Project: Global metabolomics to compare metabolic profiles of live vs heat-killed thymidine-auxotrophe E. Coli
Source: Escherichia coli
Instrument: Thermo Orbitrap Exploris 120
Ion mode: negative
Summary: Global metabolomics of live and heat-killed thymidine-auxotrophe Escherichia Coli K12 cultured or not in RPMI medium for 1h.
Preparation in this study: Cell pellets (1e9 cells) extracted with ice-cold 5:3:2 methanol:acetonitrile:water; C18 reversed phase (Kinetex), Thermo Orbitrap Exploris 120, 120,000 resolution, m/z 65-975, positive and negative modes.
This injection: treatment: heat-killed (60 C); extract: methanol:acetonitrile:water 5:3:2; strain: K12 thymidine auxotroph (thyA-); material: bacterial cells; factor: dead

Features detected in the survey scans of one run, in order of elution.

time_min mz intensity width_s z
1.85 363.203 1.2e5 3 -
1.85 253.108 9.9e4 4 -
1.85 268.072 7.2e4 6 -
1.85 331.176 7.1e4 4 -
1.85 289.166 7.1e4 9 -
1.85 121.944 5.9e4 2 -
1.85 357.156 5.5e4 2 -
1.85 324.044 4.6e4 2 -
1.85 447.134 2.7e5 2 -
1.85 310.164 2.3e5 2 -
1.85 313.129 2.2e5 2 -
1.85 102.957 1.9e5 11 -
1.85 300.135 1.7e5 2 -
1.85 363.943 1.7e5 5 -
1.85 327.145 1.5e5 2 -
1.85 129.056 1.5e5 22 -
1.85 284.108 1.1e5 8 -
1.85 315.145 1.1e5 6 -
1.85 158.871 1.0e5 11 -
1.85 373.187 9.9e4 10 -
1.85 264.158 9.6e4 1 -
1.85 113.061 9.4e4 10 -
1.85 325.148 9.3e4 1 -
1.85 211.098 8.5e4 2 -
1.85 359.171 8.4e4 9 -
1.85 173.829 8.1e4 7 -
1.85 213.186 7.4e4 11 -
1.85 212.127 7.1e4 6 -
1.85 145.027 6.5e4 2 -
1.85 389.236 6.0e4 4 -
1.85 181.087 5.5e4 3 -
1.85 300.992 4.5e4 2 -
1.86 165.041 3.9e5 1 -
1.86 482.261 2.8e5 2 -
1.86 278.153 1.8e5 2 -
1.86 208.105 1.5e5 10 -
1.86 399.919 1.3e5 3 -
1.86 342.101 1.2e5 2 -
1.86 351.071 1.0e5 9 -
1.86 318.134 1.0e5 2 -
1.86 271.155 1.0e5 6 -
1.86 302.099 9.1e4 7 -
1.86 188.137 9.0e4 4 -
1.86 298.123 7.4e4 7 -
1.86 149.945 7.0e4 5 -
1.86 394.976 6.2e4 3 -
1.86 103.957 5.8e4 3 -
1.86 377.273 5.8e4 2 -
1.86 253.093 6.4e5 8 -
1.86 331.142 3.4e5 2 2
1.86 313.018 2.7e5 1 -
1.86 297.065 2.2e5 8 -
1.86 349.073 2.1e5 11 -
1.86 663.292 2.0e5 2 -
1.86 223.798 1.5e5 10 -
1.86 284.103 1.4e5 8 -
1.86 225.062 1.3e5 2 -
1.86 239.095 1.2e5 4 -
1.86 267.160 1.1e5 5 -
1.86 98.025 1.1e5 29 -
1.86 213.056 1.1e5 2 -
1.86 487.255 1.1e5 3 -
1.86 212.835 1.1e5 6 -
1.86 303.181 8.8e4 8 -
1.86 641.091 8.4e4 7 -
1.86 361.150 7.6e4 2 -
1.86 379.197 7.1e4 2 -
1.86 298.119 6.8e4 5 -
1.86 118.933 6.1e4 2 -
1.87 201.150 5.5e5 2 1
1.87 291.070 5.3e5 2 -
1.87 412.966 4.9e5 2 -
1.87 368.977 3.2e5 1 -
1.87 201.113 1.7e5 2 -
1.87 327.164 1.5e5 3 -
1.87 301.129 1.3e5 3 -
1.87 360.065 1.2e5 6 -
1.87 361.062 1.1e5 5 -
1.87 287.114 8.3e4 7 -
1.87 353.014 7.7e4 6 -
1.87 224.122 6.8e4 4 -
1.87 275.169 5.2e4 3 -
1.87 69.009 5.1e4 2 -
1.87 182.989 3.6e5 4 -
1.87 171.832 1.7e5 2 -
1.87 401.916 1.1e5 4 -
1.87 221.128 8.3e4 2 -
1.87 254.093 6.3e4 7 -
1.87 119.947 1.7e5 6 -
1.87 347.171 1.3e5 4 -
1.87 164.839 1.3e5 2 -
1.87 163.076 5.8e4 2 -
1.87 385.205 4.7e4 4 -
1.88 335.021 6.5e5 8 -
1.88 155.071 1.4e5 8 -
1.88 114.936 1.0e5 9 -
1.88 146.966 9.0e4 13 -
1.88 361.187 8.9e4 2 -
1.88 421.263 7.4e4 2 -
1.88 208.109 2.8e5 10 -
1.88 337.018 2.6e5 7 -
1.88 209.155 2.6e5 1 -
1.88 238.098 2.2e5 8 -
1.88 385.169 1.8e5 2 -
1.88 587.307 1.4e5 1 -
1.88 221.801 1.4e5 10 -
1.88 265.142 1.3e5 1 -
1.88 389.292 1.3e5 4 -
1.88 263.129 1.3e5 2 -
1.88 375.278 1.2e5 4 -
1.88 221.114 1.1e5 9 -
1.88 225.150 1.0e5 3 -
1.88 347.047 9.8e4 7 -
1.88 255.822 9.6e4 4 -
1.88 214.833 8.8e4 9 -
1.88 371.207 8.6e4 6 -
1.88 449.130 5.7e4 5 -
1.89 320.190 1.1e5 2 -
1.89 257.103 8.6e4 3 -
1.89 317.037 7.3e4 5 -
1.89 362.040 7.1e4 4 -
1.89 162.100 7.1e4 5 -
1.89 339.163 6.6e4 3 -
1.89 304.990 5.4e4 2 -
1.89 290.028 5.0e4 2 -
1.89 313.115 4.2e5 9 -
1.89 256.846 1.7e5 4 -
1.89 462.963 1.2e5 1 -
1.89 476.979 1.0e5 1 -
1.89 285.100 1.0e5 9 -
1.89 171.832 1.0e5 4 -
1.89 211.134 1.0e5 10 -
1.89 211.098 5.2e4 2 -
1.90 705.298 5.2e5 2 1
1.90 129.092 4.2e5 5 -
1.90 351.217 1.3e5 3 -
1.90 199.805 1.0e5 6 -
1.90 357.086 7.9e4 7 -
1.90 200.137 7.2e4 2 -
1.90 99.926 5.8e4 2 -
1.90 329.197 1.6e5 2 -
1.90 256.192 1.6e5 3 -
1.90 287.223 1.6e5 2 -
1.90 341.179 1.1e5 4 -
1.90 163.096 1.0e5 5 -
1.90 268.801 6.3e4 2 -
1.90 319.177 5.2e4 2 -
1.91 273.075 3.4e5 8 -
1.91 138.020 2.8e5 3 -
1.91 239.067 2.6e5 2 -
1.91 283.137 2.1e5 2 -
1.91 359.102 1.1e5 4 -
1.91 492.127 1.1e5 5 -
1.91 94.981 1.1e5 6 -
1.91 392.977 8.5e4 2 -
1.91 435.242 7.3e4 2 -
1.91 229.108 7.0e4 1 -
1.91 430.215 4.7e4 2 -
1.91 534.985 4.2e5 1 -
1.91 601.323 2.2e5 2 1
1.91 506.990 1.9e5 1 -
1.91 177.092 1.8e5 3 -
1.91 164.840 1.5e5 6 -
1.91 442.994 1.1e5 1 -
1.91 295.137 9.9e4 2 -
1.91 176.884 8.1e4 6 -
1.91 357.192 6.1e4 3 -
1.91 327.181 6.1e4 3 -
1.91 291.163 5.4e4 4 -
1.91 92.928 3.8e5 9 -
1.91 94.925 2.7e5 7 -
1.91 174.887 2.2e5 8 -
1.91 282.208 1.6e5 2 -
1.91 201.906 1.3e5 8 -
1.91 96.970 8.0e4 2 -
1.91 168.030 6.6e4 2 -
1.91 409.218 6.2e4 6 -
1.91 431.229 5.5e4 2 -
1.92 329.233 5.8e5 2 1
1.92 150.002 2.1e5 2 -
1.92 275.072 1.9e5 6 -
1.92 289.070 1.7e5 7 -
1.92 162.104 1.3e5 8 -
1.92 331.176 1.1e5 4 -
1.92 321.220 1.1e5 2 -
1.92 257.819 9.5e4 6 -
1.92 305.033 8.4e4 7 -
1.92 196.134 8.0e4 1 -
1.92 397.236 6.6e4 1 -
1.92 384.175 6.4e4 4 -
1.92 311.014 5.3e4 2 -
1.92 164.929 5.2e4 2 -
1.92 194.987 2.5e5 2 -
1.92 455.242 2.3e5 2 -
1.92 197.808 2.3e5 4 -
1.92 195.811 1.6e5 4 -
1.93 223.118 5.2e5 11 -
1.93 295.086 4.9e5 11 -
1.93 791.334 3.7e5 1 1
1.93 419.021 2.3e5 3 -
1.93 325.203 1.5e5 9 -
1.93 165.092 8.7e4 10 -
1.93 335.143 8.6e4 2 -
1.93 93.824 7.7e4 4 -
1.93 401.218 7.3e4 4 -
1.93 172.958 7.0e4 6 -
1.93 327.130 6.5e4 2 -
1.93 73.029 6.0e4 3 -
1.93 309.153 3.3e5 2 1
1.93 162.842 2.1e5 8 -
1.93 383.044 1.8e5 2 -
1.93 443.066 1.5e5 4 -
1.93 255.160 1.5e5 6 -
1.93 429.050 1.5e5 3 -
1.93 147.947 1.4e5 7 -
1.93 299.186 1.2e5 4 -
1.93 490.130 1.0e5 5 -
1.93 166.835 6.8e4 3 -
1.93 312.117 6.7e4 2 -
1.94 355.112 5.2e5 2 -
1.94 397.078 2.7e5 2 -
1.94 365.141 2.3e5 1 -
1.94 389.292 2.2e5 4 -
1.94 412.170 1.8e5 2 -
1.94 437.071 1.8e5 2 -
1.94 357.109 1.7e5 2 -
1.94 705.426 1.4e5 2 -
1.94 382.131 1.3e5 1 -
1.94 311.186 1.2e5 3 -
1.94 421.018 8.6e4 2 -
1.94 551.198 7.7e4 2 -
1.94 257.176 5.2e5 2 -
1.94 581.182 1.7e5 2 -
1.94 323.107 1.7e5 2 -
1.94 543.445 1.7e5 3 -
1.94 539.216 1.5e5 2 -
1.94 375.272 9.4e4 3 -
1.94 238.913 7.8e4 3 -
1.94 413.070 7.2e4 2 -
1.94 341.252 6.9e4 2 -
1.95 169.087 2.2e5 6 -
1.95 209.103 1.1e5 10 -
1.95 330.292 1.6e5 4 -
1.95 199.170 1.3e5 5 -
1.95 396.216 7.5e4 2 -
1.95 197.118 6.5e4 5 -
1.95 391.197 5.4e4 5 -
1.96 329.153 5.8e5 2 1
1.96 343.213 4.6e5 2 1
1.96 165.056 4.4e5 1 -
1.96 270.208 4.2e5 2 -
1.96 236.105 4.1e5 2 -
1.96 321.174 2.4e5 1 -
1.96 375.308 2.2e5 6 -
1.96 287.186 1.1e5 3 -
1.96 417.090 1.1e5 5 -
1.96 419.247 1.1e5 10 -
1.96 225.150 7.9e4 3 -
1.96 221.155 4.0e5 1 -
1.96 183.012 1.5e5 2 -
1.96 93.824 1.1e5 2 -
1.96 134.897 1.0e5 5 -
1.96 516.956 9.9e4 7 -
1.96 323.169 2.9e5 2 -
1.96 695.351 2.3e5 2 1
1.96 217.854 2.1e5 3 -
1.96 257.133 2.1e5 10 -
1.96 161.914 1.4e5 8 -
1.96 521.119 1.1e5 6 -
1.96 377.086 8.9e4 14 -
1.96 183.103 8.0e4 5 -
1.96 417.156 7.0e4 2 -
1.97 379.156 4.8e5 2 -
1.97 623.345 4.3e5 1 -
1.97 645.327 4.1e5 1 1
1.97 387.287 2.2e5 2 -
1.97 396.146 1.6e5 2 -
1.97 77.792 1.6e5 2 -
1.97 342.173 1.5e5 2 -
1.97 377.258 1.4e5 1 -
1.97 429.083 9.4e4 1 -
1.97 101.061 6.2e4 3 -
1.97 305.216 5.8e5 2 -
1.97 401.302 5.6e5 2 -
1.97 719.441 3.8e5 2 1
1.97 595.198 3.0e5 3 -
1.97 284.223 2.4e5 2 -
1.97 451.087 2.4e5 2 -
1.97 125.899 1.4e5 5 -
1.97 373.241 1.2e5 8 -
1.97 136.863 9.9e4 9 -
1.97 316.779 8.1e4 1 -
1.98 97.328 1.7e5 4 -
1.98 343.071 1.1e5 9 -
1.98 165.019 1.1e5 12 -
1.98 285.171 9.5e4 7 -
1.98 327.218 1.6e5 5 -
1.98 553.232 1.1e5 1 -
1.98 357.192 7.9e4 2 -
1.99 346.239 5.2e5 1 -
1.99 358.123 1.9e5 6 -
1.99 177.095 1.8e5 9 -
1.99 251.114 1.2e5 7 -
1.99 297.047 1.2e5 3 -
1.99 163.080 1.1e5 8 -
1.99 703.511 7.5e4 3 -
1.99 135.945 7.5e4 9 -
1.99 229.181 4.9e5 3 -
1.99 337.185 2.0e5 3 -
1.99 541.232 1.5e5 3 -
1.99 155.108 1.3e5 4 -
1.99 135.045 1.2e5 4 -
1.99 507.273 1.2e5 2 -
1.99 234.820 9.8e4 5 -
1.99 585.529 8.4e4 2 -
2.00 383.143 5.7e5 2 -
2.00 733.457 5.5e5 2 1
2.00 651.376 2.9e5 1 -
2.00 697.342 2.5e5 1 -
2.00 393.172 2.3e5 2 -
2.00 709.366 2.3e5 3 -
2.00 821.465 2.1e5 1 -
2.00 385.140 2.0e5 3 -
2.00 637.360 1.8e5 1 1
2.00 580.360 1.6e5 3 -
2.00 577.276 1.1e5 2 -
2.00 213.186 9.2e4 5 -
2.00 711.357 6.4e5 1 -
2.00 425.110 4.8e5 2 1
2.00 835.480 3.7e5 1 1
2.00 710.369 2.0e5 2 -
2.00 465.102 1.7e5 2 -
2.00 673.358 1.5e5 2 -
2.00 215.051 1.3e5 2 -
2.00 136.027 1.1e5 7 -
2.01 323.190 4.2e5 1 -
2.01 93.021 3.0e5 2 -
2.01 97.328 2.4e5 2 -
2.01 403.176 1.8e5 3 -
2.01 289.054 1.7e5 1 -
2.01 422.727 1.6e5 2 -
2.01 845.458 1.3e5 1 -
2.01 239.094 1.0e5 1 -
2.01 441.253 5.1e5 1 -
2.01 343.041 4.3e5 3 -
2.01 412.170 3.6e5 6 -
2.01 473.403 3.5e5 4 -
2.01 271.192 3.3e5 2 -
2.01 567.247 2.6e5 3 -
2.01 299.187 1.7e5 1 -
2.01 568.251 1.6e5 2 -
2.01 468.235 1.0e5 3 -
2.01 367.270 9.9e4 3 -
2.01 373.135 8.3e4 6 -
2.01 485.279 5.5e5 3 -
2.01 871.474 4.2e5 2 1
2.01 155.866 1.6e5 7 -
2.01 332.174 1.3e5 3 -
2.02 435.735 6.7e5 2 -
2.02 501.111 1.9e5 7 -
2.02 447.166 1.9e5 1 -
2.02 433.167 1.8e5 2 -
2.02 521.397 1.7e5 3 -
2.02 439.125 1.6e5 1 -
2.02 355.107 1.6e5 2 -
2.02 269.176 1.3e5 7 -
2.02 731.606 1.2e5 4 -
2.02 348.266 1.1e5 5 -
2.02 450.296 1.8e5 2 -
2.02 219.088 1.5e5 7 -
2.03 747.473 6.2e5 1 -
2.03 397.159 5.0e5 2 -
2.03 375.278 3.3e5 2 -
2.03 497.289 2.8e5 2 -
2.03 237.150 2.6e5 1 -
2.03 417.192 2.4e5 5 -
2.03 312.117 2.0e5 3 -
2.03 399.155 1.7e5 1 -
2.03 167.836 1.6e5 1 -
2.03 384.147 1.5e5 3 -
2.03 240.059 5.5e5 2 -
2.03 725.373 5.5e5 2 1
2.03 711.358 4.5e5 1 -
2.03 628.321 4.4e5 2 -
2.03 411.242 3.7e5 2 -
2.03 635.328 3.4e5 2 2
2.03 166.994 2.5e5 15 -
2.03 407.187 2.1e5 2 -
2.04 114.934 5.6e5 4 -
2.04 107.793 5.1e5 2 -
2.04 405.268 4.8e5 3 -
2.04 285.083 4.6e5 1 -
2.04 403.252 4.1e5 13 -
2.04 241.056 3.9e5 2 -
2.04 529.281 3.7e5 1 -
2.04 641.406 3.4e5 3 -
2.04 359.262 3.0e5 1 -
2.04 111.296 2.8e5 2 -
2.04 107.792 2.4e5 2 -
2.04 368.219 2.2e5 2 -
